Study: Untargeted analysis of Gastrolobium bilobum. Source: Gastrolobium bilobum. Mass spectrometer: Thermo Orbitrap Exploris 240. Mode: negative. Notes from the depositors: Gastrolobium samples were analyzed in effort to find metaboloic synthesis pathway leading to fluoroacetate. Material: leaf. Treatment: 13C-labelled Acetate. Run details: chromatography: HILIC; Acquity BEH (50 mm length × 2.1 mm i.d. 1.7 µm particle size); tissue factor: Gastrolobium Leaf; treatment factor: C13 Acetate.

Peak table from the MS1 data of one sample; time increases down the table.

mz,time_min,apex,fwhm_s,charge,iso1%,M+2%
73.029,1.30,1.6e5,2,-,-,-
269.911,1.30,1.3e5,2,-,-,-
288.965,1.30,1.2e5,2,1,33,-
208.912,1.30,1.1e5,2,-,-,-
231.937,1.30,7.0e4,2,-,-,-
166.833,1.30,6.5e4,6,-,-,-
194.906,1.30,6.2e4,5,-,-,-
235.919,1.30,5.8e4,2,-,-,-
242.892,1.30,1.5e5,2,-,-,-
224.803,1.30,9.3e4,6,-,-,-
216.915,1.30,7.1e4,2,-,-,-
388.890,1.30,6.4e4,2,-,-,-
82.972,1.30,5.2e4,2,-,-,-
172.954,1.30,4.9e4,3,-,-,-
105.010,1.31,4.5e5,3,-,-,-
284.932,1.31,8.8e4,2,-,-,-
297.047,1.31,7.7e4,2,-,-,-
478.157,1.31,6.2e4,1,-,-,-
296.931,1.31,5.1e4,2,-,-,-
461.167,1.31,4.9e4,1,-,-,-
274.950,1.31,4.8e4,3,-,-,-
59.014,1.31,3.2e5,1,-,-,-
202.929,1.31,1.4e5,4,-,-,-
208.922,1.31,6.2e4,2,-,-,-
218.951,1.31,5.5e4,3,-,-,-
227.869,1.31,5.0e4,1,-,-,-
252.000,1.31,5.8e4,1,-,-,-
278.900,1.31,5.7e4,1,-,-,-
379.015,1.31,5.6e4,2,-,-,-
60.017,1.31,5.4e4,2,-,-,-
321.904,1.31,5.0e4,4,-,-,-
279.858,1.31,5.0e4,1,-,-,-
256.822,1.31,4.9e4,2,-,-,-
161.843,1.31,4.5e4,1,-,-,-
261.892,1.31,1.6e5,2,-,-,-
259.816,1.31,1.5e5,1,-,-,-
242.015,1.31,1.2e5,2,-,-,-
263.889,1.31,1.2e5,1,-,-,-
299.866,1.31,1.0e5,2,-,-,-
241.884,1.31,7.7e4,2,-,-,-
277.861,1.31,7.2e4,2,-,-,-
315.834,1.31,7.2e4,3,-,-,-
185.007,1.31,6.9e4,3,-,-,-
189.852,1.31,4.6e4,2,-,-,-
257.819,1.32,4.5e5,2,-,-,-
255.822,1.32,3.9e5,2,-,-,-
161.009,1.32,2.0e5,2,-,-,-
297.869,1.32,1.2e5,2,-,-,-
170.833,1.32,1.1e5,5,-,-,-
91.012,1.32,5.4e4,4,-,-,-
357.880,1.32,5.1e4,2,-,-,-
271.921,1.32,4.4e4,1,-,-,-
288.929,1.32,1.3e5,2,-,-,-
186.056,1.32,1.0e5,1,-,-,-
291.135,1.32,1.0e5,1,-,-,-
245.130,1.32,1.0e5,1,-,-,-
197.808,1.32,8.6e4,2,-,-,-
195.811,1.32,7.7e4,1,-,-,-
168.836,1.32,5.7e4,7,-,-,-
199.850,1.32,5.2e4,6,-,-,-
267.848,1.32,4.4e4,2,-,-,-
138.860,1.32,9.1e4,6,-,-,-
185.926,1.32,7.5e4,4,-,-,-
293.013,1.32,5.9e4,2,-,-,-
317.830,1.32,4.8e4,3,-,-,-
219.845,1.32,4.7e4,5,-,-,-
199.805,1.32,4.3e4,1,-,-,-
381.031,1.32,1.3e5,1,-,-,-
192.900,1.32,9.9e4,3,-,-,-
159.030,1.32,9.2e4,2,-,-,-
163.025,1.32,8.6e4,5,-,-,-
315.885,1.32,8.4e4,4,-,-,-
224.005,1.32,6.4e4,3,-,-,-
232.764,1.32,5.7e4,4,-,-,-
296.034,1.33,2.0e5,2,-,-,-
177.063,1.33,9.3e4,1,-,-,-
68.996,1.33,9.0e4,3,-,-,-
317.882,1.33,6.3e4,1,-,-,-
194.897,1.33,6.1e4,2,-,-,-
297.037,1.33,3.9e5,2,1,17,-
111.009,1.33,3.0e5,1,-,-,-
291.036,1.33,8.8e4,2,-,-,-
492.172,1.33,7.6e4,2,-,-,-
427.161,1.33,5.0e4,1,-,-,-
189.077,1.33,2.1e5,2,-,-,-
475.182,1.33,1.5e5,1,-,-,-
272.934,1.33,9.3e4,3,-,-,-
348.859,1.33,6.6e4,14,-,-,-
306.016,1.34,4.4e5,3,-,-,-
405.006,1.34,6.3e4,3,-,-,-
482.789,1.34,5.3e4,4,-,-,-
277.020,1.34,4.9e4,2,-,-,-
229.000,1.34,2.1e5,2,-,-,-
281.051,1.34,9.4e4,2,-,-,-
230.998,1.34,8.4e4,3,-,-,-
348.029,1.34,5.4e4,2,-,-,-
408.823,1.34,4.6e4,1,-,-,-
191.020,1.34,4.9e5,3,1,8,-
68.014,1.34,5.7e4,5,-,-,-
337.019,1.34,5.7e4,3,-,-,-
418.864,1.34,4.5e4,1,-,-,-
111.009,1.34,4.9e5,1,-,-,-
383.047,1.34,4.5e5,2,1,14,-
253.031,1.34,2.3e5,3,-,-,-
447.151,1.34,2.2e5,1,-,-,-
287.002,1.34,2.2e5,4,-,-,-
464.141,1.34,1.6e5,1,-,-,-
145.014,1.34,7.7e4,2,-,-,-
280.031,1.34,6.6e4,3,-,-,-
339.093,1.34,5.1e4,2,-,-,-
228.008,1.34,4.4e4,1,-,-,-
229.997,1.35,3.6e5,4,-,-,-
142.999,1.35,3.4e5,3,-,-,-
290.945,1.35,3.0e5,3,-,-,-
178.815,1.35,8.4e4,5,-,-,-
280.916,1.35,7.8e4,2,-,-,-
250.003,1.35,7.5e4,2,-,-,-
554.997,1.35,5.0e4,4,-,-,-
83.014,1.35,4.9e4,1,-,-,-
101.024,1.35,4.8e4,2,-,-,-
272.026,1.35,4.4e4,2,-,-,-
256.020,1.35,4.9e5,3,-,-,-
71.014,1.35,9.7e4,3,-,-,-
272.943,1.35,6.3e4,1,-,-,-
111.009,1.35,5.0e5,1,-,-,-
85.029,1.35,2.2e5,2,-,-,-
174.013,1.35,1.5e5,3,-,-,-
57.035,1.35,1.2e5,2,-,-,-
304.029,1.35,8.4e4,2,-,-,-
331.948,1.35,6.1e4,3,-,-,-
175.025,1.35,5.4e4,3,-,-,-
243.899,1.35,4.3e4,1,-,-,-
208.986,1.35,3.6e5,3,-,-,-
436.875,1.35,1.0e5,2,-,-,-
151.026,1.35,8.3e4,2,-,-,-
100.012,1.35,6.6e4,2,-,-,-
176.817,1.35,5.6e4,4,-,-,-
136.863,1.36,5.1e5,8,-,-,-
210.983,1.36,1.6e5,3,-,-,-
190.036,1.36,1.5e5,2,-,-,-
226.012,1.36,1.4e5,2,-,-,-
307.017,1.36,1.1e5,4,-,-,-
340.921,1.36,6.0e4,3,-,-,-
497.167,1.36,1.1e5,1,-,-,-
187.855,1.36,5.0e4,2,-,-,-
335.862,1.36,4.9e4,1,-,-,-
341.085,1.36,1.4e5,2,-,-,-
267.848,1.36,5.3e4,6,-,-,-
388.841,1.36,4.9e4,4,-,-,-
248.080,1.37,3.0e5,1,2,33,-
376.812,1.37,6.6e4,4,-,-,-
66.010,1.37,8.4e4,3,-,-,-
232.939,1.37,1.1e5,1,-,-,-
271.921,1.37,9.4e4,4,-,-,-
241.072,1.37,7.9e4,2,-,-,-
387.843,1.37,4.8e4,1,-,-,-
145.931,1.37,4.6e4,4,-,-,-
245.053,1.38,3.3e5,1,-,-,-
475.182,1.38,2.7e5,1,1,25,-
261.025,1.38,1.9e5,1,-,-,-
436.988,1.38,7.2e4,2,-,-,-
80.002,1.38,5.7e4,1,-,-,-
186.934,1.38,5.6e4,2,-,-,-
492.172,1.38,4.9e4,1,-,-,-
188.888,1.38,4.9e4,5,-,-,-
267.035,1.38,4.9e4,1,-,-,-
173.926,1.38,2.8e5,3,-,-,-
105.010,1.38,1.7e5,2,-,-,-
349.867,1.38,1.3e5,13,-,-,-
271.005,1.38,9.8e4,2,-,-,-
212.882,1.38,6.8e4,2,-,-,-
116.929,1.38,2.0e5,4,-,-,-
189.932,1.38,1.6e5,4,-,-,-
194.017,1.38,7.4e4,2,-,-,-
256.933,1.38,7.4e4,2,-,-,-
415.006,1.38,5.1e4,1,-,-,-
405.050,1.38,4.4e4,2,-,-,-
59.014,1.38,1.0e5,2,-,-,-
297.965,1.38,6.8e4,2,-,-,-
257.913,1.38,5.5e4,2,-,-,-
317.830,1.38,5.3e4,5,-,-,-
271.030,1.39,5.0e5,2,1,10,-
302.967,1.39,2.9e5,2,-,-,-
158.034,1.39,2.6e5,2,-,-,-
351.058,1.39,1.9e5,2,-,-,-
239.903,1.39,1.1e5,2,-,-,-
448.898,1.39,4.9e4,1,-,-,-
256.962,1.39,3.6e5,2,-,-,-
114.031,1.39,3.2e5,2,-,-,-
321.026,1.39,1.5e5,2,-,-,-
129.936,1.39,1.4e5,3,-,-,-
97.004,1.39,1.3e5,2,-,-,-
473.125,1.39,1.3e5,1,-,-,-
225.897,1.39,8.0e4,3,-,-,-
331.933,1.39,6.5e4,7,-,-,-
174.926,1.39,4.5e4,2,-,-,-
222.037,1.39,4.3e4,1,-,-,-
195.010,1.39,5.3e5,2,-,-,-
225.024,1.39,4.9e5,2,-,-,-
235.926,1.39,4.7e5,21,-,-,-
